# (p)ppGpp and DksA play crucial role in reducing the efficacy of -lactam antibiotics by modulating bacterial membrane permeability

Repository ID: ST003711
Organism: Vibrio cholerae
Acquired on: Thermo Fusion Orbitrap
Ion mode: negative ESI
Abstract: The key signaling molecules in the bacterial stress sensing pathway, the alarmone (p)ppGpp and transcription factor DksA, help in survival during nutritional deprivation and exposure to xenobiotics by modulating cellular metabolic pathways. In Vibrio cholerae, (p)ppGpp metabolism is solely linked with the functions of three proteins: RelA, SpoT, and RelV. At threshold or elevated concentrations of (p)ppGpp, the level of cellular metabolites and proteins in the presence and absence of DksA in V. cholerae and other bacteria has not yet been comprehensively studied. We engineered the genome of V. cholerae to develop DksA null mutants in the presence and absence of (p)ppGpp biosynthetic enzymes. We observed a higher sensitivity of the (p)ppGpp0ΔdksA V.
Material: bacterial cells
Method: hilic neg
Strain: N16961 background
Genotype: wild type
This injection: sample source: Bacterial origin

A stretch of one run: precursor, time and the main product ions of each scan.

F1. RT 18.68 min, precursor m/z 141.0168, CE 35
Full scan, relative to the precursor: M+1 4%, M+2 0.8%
59.0135: 100 / 78.9184: 3

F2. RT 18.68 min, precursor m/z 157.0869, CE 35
59.0135: 100

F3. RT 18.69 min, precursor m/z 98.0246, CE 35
51.2531: 91 / 53.1255: 89
53.3399: 68 / 55.3046: 78
65.2625: 76 / 75.5626: 87
77.4521: 82 / 77.8848: 70
96.3728: 100 / 98.0243: 85

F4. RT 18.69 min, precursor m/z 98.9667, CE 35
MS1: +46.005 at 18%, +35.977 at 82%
59.0134: 35 / 60.0775: 24
60.9926: 100 / 79.0177: 30

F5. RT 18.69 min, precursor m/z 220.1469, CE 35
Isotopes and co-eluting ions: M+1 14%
59.0133: 23 / 60.9990: 16
70.0627: 15 / 133.8587: 13
166.9830: 19 / 205.1227: 33
220.1464: 100

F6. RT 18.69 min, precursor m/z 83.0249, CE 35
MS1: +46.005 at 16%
54.8314: 71 / 60.9493: 59
61.9399: 63 / 67.6404: 57
83.0247: 100

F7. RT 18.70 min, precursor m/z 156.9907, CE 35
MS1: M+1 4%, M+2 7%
59.0135: 100

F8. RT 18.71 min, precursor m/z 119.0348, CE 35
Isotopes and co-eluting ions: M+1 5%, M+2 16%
59.0135: 100

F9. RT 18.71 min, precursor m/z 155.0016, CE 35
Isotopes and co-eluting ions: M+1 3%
59.0135: 100 / 76.9697: 3

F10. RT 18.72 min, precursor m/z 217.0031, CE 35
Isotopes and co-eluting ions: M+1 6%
58.0237: 4 / 59.0135: 100
133.0784: 5 / 174.9920: 16

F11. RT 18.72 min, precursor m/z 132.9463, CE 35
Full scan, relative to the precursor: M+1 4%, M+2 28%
51.0776: 14 / 59.0135: 100
69.0560: 13 / 79.8924: 15
110.8695: 14 / 130.9449: 16

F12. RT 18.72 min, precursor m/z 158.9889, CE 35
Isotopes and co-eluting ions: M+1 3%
59.0135: 100 / 61.0176: 5

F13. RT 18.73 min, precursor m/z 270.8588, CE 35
58.0036: 100 / 58.0712: 72
103.0073: 86 / 145.0306: 77
155.9211: 78 / 209.1411: 76
210.9175: 90

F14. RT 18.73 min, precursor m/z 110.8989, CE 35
55.7420: 94 / 60.5590: 100
64.1480: 100 / 87.6768: 91
101.2782: 94

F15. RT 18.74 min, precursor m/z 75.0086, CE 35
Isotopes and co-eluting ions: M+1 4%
50.7245: 25 / 55.8996: 23
75.0083: 100

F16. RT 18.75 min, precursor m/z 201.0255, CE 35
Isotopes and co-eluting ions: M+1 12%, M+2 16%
51.9946: 10 / 57.9519: 10
59.0135: 100 / 70.0608: 9
84.1026: 11 / 85.9209: 10
178.8847: 12

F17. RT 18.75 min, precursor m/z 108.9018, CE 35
55.8424: 64 / 58.1301: 67
58.5880: 71 / 59.3227: 72
67.0298: 100 / 72.6480: 96
76.5290: 68 / 80.4293: 67
92.5028: 70 / 97.1086: 66

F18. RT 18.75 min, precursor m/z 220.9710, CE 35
56.9482: 32 / 59.0134: 100
73.0291: 40 / 78.9139: 35
78.9210: 41 / 147.1286: 33
148.0525: 46 / 166.9833: 50
205.1227: 69

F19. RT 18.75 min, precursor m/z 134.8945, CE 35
59.0135: 42 / 99.9255: 37
134.8940: 100

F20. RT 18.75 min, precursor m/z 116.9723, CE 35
59.0134: 100 / 63.0213: 31
73.0291: 41 / 99.9252: 43

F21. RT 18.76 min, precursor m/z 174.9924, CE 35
50.0399: 17 / 59.0135: 100
63.0559: 17 / 136.8869: 20

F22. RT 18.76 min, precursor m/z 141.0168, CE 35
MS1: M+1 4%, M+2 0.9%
59.0135: 100

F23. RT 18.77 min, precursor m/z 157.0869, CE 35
59.0135: 100

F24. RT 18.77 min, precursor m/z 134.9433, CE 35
59.0134: 100 / 72.0670: 30
99.9253: 38

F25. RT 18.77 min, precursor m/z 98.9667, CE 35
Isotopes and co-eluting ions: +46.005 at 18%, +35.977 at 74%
51.0389: 26 / 59.0134: 46
60.9926: 100 / 73.9426: 29

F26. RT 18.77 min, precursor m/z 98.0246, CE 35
50.9130: 100 / 53.6573: 81
58.4086: 82 / 66.1629: 92
90.1364: 85 / 90.9485: 84

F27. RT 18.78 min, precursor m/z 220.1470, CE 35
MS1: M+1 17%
59.0134: 15 / 148.0522: 21
166.9831: 23 / 205.1229: 32
220.1466: 100

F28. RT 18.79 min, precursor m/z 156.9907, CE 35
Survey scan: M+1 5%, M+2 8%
59.0135: 100

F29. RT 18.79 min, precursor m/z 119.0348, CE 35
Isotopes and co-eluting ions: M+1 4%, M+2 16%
59.0135: 100

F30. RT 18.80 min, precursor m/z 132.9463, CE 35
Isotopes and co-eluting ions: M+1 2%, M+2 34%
51.5339: 23 / 59.0135: 100
61.4706: 19 / 65.6319: 20
66.3219: 20 / 81.9113: 24
86.9968: 22 / 96.3742: 24
115.2818: 21 / 128.6265: 19

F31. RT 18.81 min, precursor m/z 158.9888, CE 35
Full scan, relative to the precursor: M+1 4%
59.0135: 100 / 60.0167: 3
61.0177: 4 / 92.9328: 2

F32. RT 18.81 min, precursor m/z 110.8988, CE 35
51.2590: 80 / 53.4014: 73
53.9282: 86 / 56.0563: 79
64.6182: 100 / 66.3515: 89
66.6432: 92 / 74.1300: 95
105.9721: 83

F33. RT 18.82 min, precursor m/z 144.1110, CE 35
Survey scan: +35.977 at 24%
58.0146: 68 / 60.0167: 67
61.9878: 94 / 144.1106: 100

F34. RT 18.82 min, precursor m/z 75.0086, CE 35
50.0944: 19 / 53.8658: 20
59.9687: 18 / 75.0085: 100

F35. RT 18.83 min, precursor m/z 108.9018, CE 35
66.6933: 92 / 72.6052: 100
77.6486: 87 / 93.9662: 92
98.7538: 82

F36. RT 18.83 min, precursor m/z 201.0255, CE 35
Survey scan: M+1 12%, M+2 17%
56.8044: 9 / 59.0135: 100
61.2681: 11 / 64.7240: 9
87.5755: 10 / 94.5577: 9
94.5643: 9 / 113.3035: 10
117.7486: 9 / 170.0850: 9

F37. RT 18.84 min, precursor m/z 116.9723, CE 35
59.0134: 100 / 73.0290: 56
74.9507: 33 / 75.0082: 65
99.9254: 79

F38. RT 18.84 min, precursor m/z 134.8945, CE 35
59.0134: 42 / 99.9252: 35
106.8751: 23 / 107.0355: 38
134.8943: 100

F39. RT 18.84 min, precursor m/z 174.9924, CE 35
59.0133: 100 / 60.0066: 29
76.1966: 31 / 111.6605: 30
117.3677: 27 / 154.3963: 28

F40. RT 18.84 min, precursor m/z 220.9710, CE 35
56.0596: 31 / 59.0134: 100
119.8714: 35 / 205.1244: 43

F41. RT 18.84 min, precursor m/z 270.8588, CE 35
55.6325: 53 / 55.6374: 46
117.6457: 60 / 119.8505: 47
127.2624: 62 / 150.1504: 43
167.8922: 58 / 173.5437: 100
183.3571: 51 / 224.2976: 56

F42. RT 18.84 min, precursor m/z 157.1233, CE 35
59.0135: 100

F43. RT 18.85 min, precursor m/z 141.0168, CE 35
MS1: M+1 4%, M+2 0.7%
59.0135: 100

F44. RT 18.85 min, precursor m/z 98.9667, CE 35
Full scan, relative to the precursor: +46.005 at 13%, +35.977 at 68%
50.5414: 34 / 50.9751: 33
57.6589: 36 / 60.9926: 100
65.8311: 33 / 79.5721: 35
80.9436: 35 / 85.2435: 34
96.2090: 31

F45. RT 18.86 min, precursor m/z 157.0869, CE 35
59.0135: 100

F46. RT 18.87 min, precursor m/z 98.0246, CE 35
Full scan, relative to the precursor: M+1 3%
51.1806: 77 / 77.5904: 84
96.0515: 78 / 98.0242: 100

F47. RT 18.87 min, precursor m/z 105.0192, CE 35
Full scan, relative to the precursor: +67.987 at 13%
59.0135: 100

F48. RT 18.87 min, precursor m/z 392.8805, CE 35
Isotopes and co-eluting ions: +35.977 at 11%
50.9420: 19 / 59.0134: 100
69.9513: 21 / 93.8769: 20
149.9985: 34 / 150.0107: 27
280.7477: 21

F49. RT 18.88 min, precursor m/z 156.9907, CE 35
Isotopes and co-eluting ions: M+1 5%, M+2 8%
59.0135: 100

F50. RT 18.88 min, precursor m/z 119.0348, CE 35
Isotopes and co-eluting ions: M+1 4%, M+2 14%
59.0135: 100

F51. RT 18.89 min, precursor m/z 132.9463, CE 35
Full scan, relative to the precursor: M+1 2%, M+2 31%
59.0135: 100 / 69.9105: 15
71.0134: 18 / 115.0034: 26

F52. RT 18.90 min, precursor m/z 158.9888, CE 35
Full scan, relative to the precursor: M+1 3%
59.0135: 100 / 60.0167: 2
61.0176: 4 / 154.8589: 2

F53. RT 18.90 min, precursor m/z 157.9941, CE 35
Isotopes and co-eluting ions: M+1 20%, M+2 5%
59.0135: 100 / 60.0168: 30

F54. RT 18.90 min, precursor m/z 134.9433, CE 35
59.0134: 100 / 99.9252: 70

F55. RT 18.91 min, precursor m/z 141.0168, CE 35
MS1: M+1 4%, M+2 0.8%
59.0135: 100

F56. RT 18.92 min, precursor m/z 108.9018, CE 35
56.3671: 100 / 61.4878: 78
63.2766: 78 / 66.4601: 79
90.2423: 74 / 100.9840: 77
107.0167: 82

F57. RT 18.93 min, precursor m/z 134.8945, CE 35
59.0135: 40 / 79.9026: 18
90.9931: 15 / 99.9254: 29
103.0706: 17 / 134.8941: 100

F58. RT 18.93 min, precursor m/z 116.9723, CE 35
54.0462: 25 / 59.0134: 100
73.0291: 29 / 75.0083: 47
99.9251: 49

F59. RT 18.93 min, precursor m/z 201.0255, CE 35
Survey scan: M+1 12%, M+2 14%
58.0832: 10 / 58.9787: 9
59.0135: 100 / 78.9315: 9

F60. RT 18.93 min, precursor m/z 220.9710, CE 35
58.0607: 40 / 59.0134: 100
166.9836: 88 / 175.9310: 41

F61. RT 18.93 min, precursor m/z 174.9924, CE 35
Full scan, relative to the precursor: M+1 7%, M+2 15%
59.0135: 100 / 64.9729: 23
117.9780: 20 / 149.9876: 25
150.0000: 27

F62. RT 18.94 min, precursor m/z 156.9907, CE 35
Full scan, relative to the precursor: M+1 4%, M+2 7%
59.0135: 100

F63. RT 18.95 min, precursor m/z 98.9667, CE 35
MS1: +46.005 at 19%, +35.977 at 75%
54.6778: 23 / 60.9276: 26
60.9926: 100 / 86.2806: 24
87.8285: 24 / 90.6176: 26
95.7859: 23 / 96.7776: 27

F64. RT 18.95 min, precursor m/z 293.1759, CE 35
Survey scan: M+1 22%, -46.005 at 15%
68.9631: 15 / 136.9986: 13
166.8508: 13 / 202.9685: 16
220.1465: 44 / 221.1541: 100
236.1053: 51

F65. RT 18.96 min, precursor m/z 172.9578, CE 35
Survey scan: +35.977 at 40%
58.0605: 25 / 59.0135: 41
144.9391: 26 / 154.9466: 100

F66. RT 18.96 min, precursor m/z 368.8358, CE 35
59.0133: 87 / 71.9566: 65
97.0292: 70 / 102.1150: 70
132.9458: 100 / 173.1039: 73
220.2470: 75 / 235.9166: 67
281.7543: 63 / 286.8744: 68

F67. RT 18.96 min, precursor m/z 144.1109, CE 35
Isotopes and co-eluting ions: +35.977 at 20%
61.9878: 100 / 96.9921: 45
97.9529: 51 / 98.1291: 54
110.8442: 47

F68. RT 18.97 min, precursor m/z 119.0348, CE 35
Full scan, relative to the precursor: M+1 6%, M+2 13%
59.0135: 100

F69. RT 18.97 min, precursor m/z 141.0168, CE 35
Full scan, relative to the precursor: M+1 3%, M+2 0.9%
59.0135: 100

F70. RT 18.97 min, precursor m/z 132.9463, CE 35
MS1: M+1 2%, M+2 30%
55.9182: 15 / 59.0135: 100
71.0132: 15 / 122.8481: 15

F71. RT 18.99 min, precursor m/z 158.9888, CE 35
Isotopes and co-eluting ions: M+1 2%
59.0135: 100 / 61.0176: 6

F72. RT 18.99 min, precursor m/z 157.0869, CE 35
59.0135: 100

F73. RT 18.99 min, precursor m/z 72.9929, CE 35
52.5211: 100 / 53.4127: 99
54.1442: 86 / 65.3072: 91

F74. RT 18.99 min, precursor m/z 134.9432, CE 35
59.0134: 100 / 63.9958: 42
70.9072: 46 / 99.9251: 47

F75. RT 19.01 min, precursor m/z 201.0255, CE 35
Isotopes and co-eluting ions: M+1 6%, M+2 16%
59.0135: 100 / 66.1752: 15
69.1151: 12 / 97.6181: 12
106.4899: 13 / 123.4576: 14
125.3233: 12 / 139.8087: 12
173.5435: 22 / 197.9689: 13

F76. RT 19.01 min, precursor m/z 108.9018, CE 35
54.3568: 100 / 54.7445: 80
56.4452: 89 / 63.1107: 84
69.7490: 91 / 70.2133: 87
82.3598: 95

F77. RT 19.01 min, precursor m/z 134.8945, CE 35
59.0133: 47 / 99.9252: 43
131.0839: 23 / 134.8942: 100

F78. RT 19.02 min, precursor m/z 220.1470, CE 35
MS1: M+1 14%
138.9152: 19 / 148.0527: 18
161.1516: 15 / 166.9830: 25
185.1532: 16 / 205.1229: 57
215.9235: 19 / 220.1461: 100

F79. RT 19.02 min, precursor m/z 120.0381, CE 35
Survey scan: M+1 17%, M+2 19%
59.0135: 100 / 60.0168: 13

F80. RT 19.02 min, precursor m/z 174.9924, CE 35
59.0135: 100 / 124.0072: 22
149.9814: 43 / 150.0002: 25

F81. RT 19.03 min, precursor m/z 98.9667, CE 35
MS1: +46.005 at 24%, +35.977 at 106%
52.7739: 29 / 55.7995: 38
59.0135: 42 / 60.9926: 100
83.3316: 32 / 89.3523: 30
92.1739: 29

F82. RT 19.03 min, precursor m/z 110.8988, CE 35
57.2467: 91 / 58.6599: 94
67.6098: 98 / 79.6861: 100

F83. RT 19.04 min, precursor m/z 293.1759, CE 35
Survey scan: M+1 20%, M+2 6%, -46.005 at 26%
144.8418: 14 / 192.1155: 13
219.2737: 13 / 220.1462: 52
221.1539: 100 / 236.1056: 67
286.9537: 16 / 289.8316: 14

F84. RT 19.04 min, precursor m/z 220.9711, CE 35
55.0661: 58 / 59.0134: 100
129.0643: 62 / 161.1284: 61
205.1232: 93

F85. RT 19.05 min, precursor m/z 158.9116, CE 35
59.0135: 100 / 60.0167: 6
61.0176: 6

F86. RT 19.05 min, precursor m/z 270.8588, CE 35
55.8941: 75 / 59.0134: 100
85.9311: 67 / 102.0294: 71
109.9374: 71 / 110.9282: 77
116.9897: 78

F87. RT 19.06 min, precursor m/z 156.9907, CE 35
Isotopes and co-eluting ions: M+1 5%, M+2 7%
59.0135: 100

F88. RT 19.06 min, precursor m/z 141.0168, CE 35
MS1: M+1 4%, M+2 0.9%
59.0135: 100

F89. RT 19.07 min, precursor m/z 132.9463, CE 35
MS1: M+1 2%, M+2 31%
55.9187: 15 / 59.0135: 100
63.0044: 16 / 94.0833: 15
118.1544: 15

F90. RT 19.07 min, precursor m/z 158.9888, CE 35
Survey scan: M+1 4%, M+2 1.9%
59.0135: 100 / 61.0176: 6

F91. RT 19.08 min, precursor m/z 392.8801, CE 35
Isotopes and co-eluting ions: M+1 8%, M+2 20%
59.0134: 100 / 80.9742: 25
83.0920: 22 / 89.0903: 24
209.1725: 27 / 251.2819: 26
256.0020: 23

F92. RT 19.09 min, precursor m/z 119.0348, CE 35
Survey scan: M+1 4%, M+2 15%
59.0135: 100

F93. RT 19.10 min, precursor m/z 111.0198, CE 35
50.7515: 66 / 59.1888: 64
63.5856: 69 / 67.7344: 70
98.9385: 65 / 102.2711: 68
111.0197: 100

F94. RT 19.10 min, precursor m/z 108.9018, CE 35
51.0171: 82 / 51.0186: 82
51.2650: 86 / 51.2981: 83
60.5542: 77 / 63.2666: 76
66.0103: 87 / 69.3208: 100
91.1774: 79 / 103.7436: 88

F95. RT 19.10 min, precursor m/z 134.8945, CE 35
51.9004: 18 / 59.0134: 39
99.9253: 44 / 105.0396: 19
134.8942: 100

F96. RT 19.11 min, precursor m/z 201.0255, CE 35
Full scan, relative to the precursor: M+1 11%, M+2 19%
59.0135: 100 / 82.0931: 11
120.8598: 12 / 131.0454: 10
174.1389: 11

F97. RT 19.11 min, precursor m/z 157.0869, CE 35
59.0135: 100

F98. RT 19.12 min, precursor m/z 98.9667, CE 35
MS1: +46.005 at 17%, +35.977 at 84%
59.0133: 36 / 60.7057: 28
60.9926: 100 / 63.6396: 25
68.0091: 26 / 83.1860: 24
86.5593: 25

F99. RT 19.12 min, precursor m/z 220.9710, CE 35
59.0134: 100 / 148.9720: 47
166.9831: 65

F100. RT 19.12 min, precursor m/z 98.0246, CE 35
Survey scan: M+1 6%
51.0880: 53 / 51.8613: 64
59.8252: 55 / 68.9746: 64
69.1865: 52 / 80.3303: 56
81.4983: 54 / 82.3681: 66
84.0547: 64 / 98.0243: 100
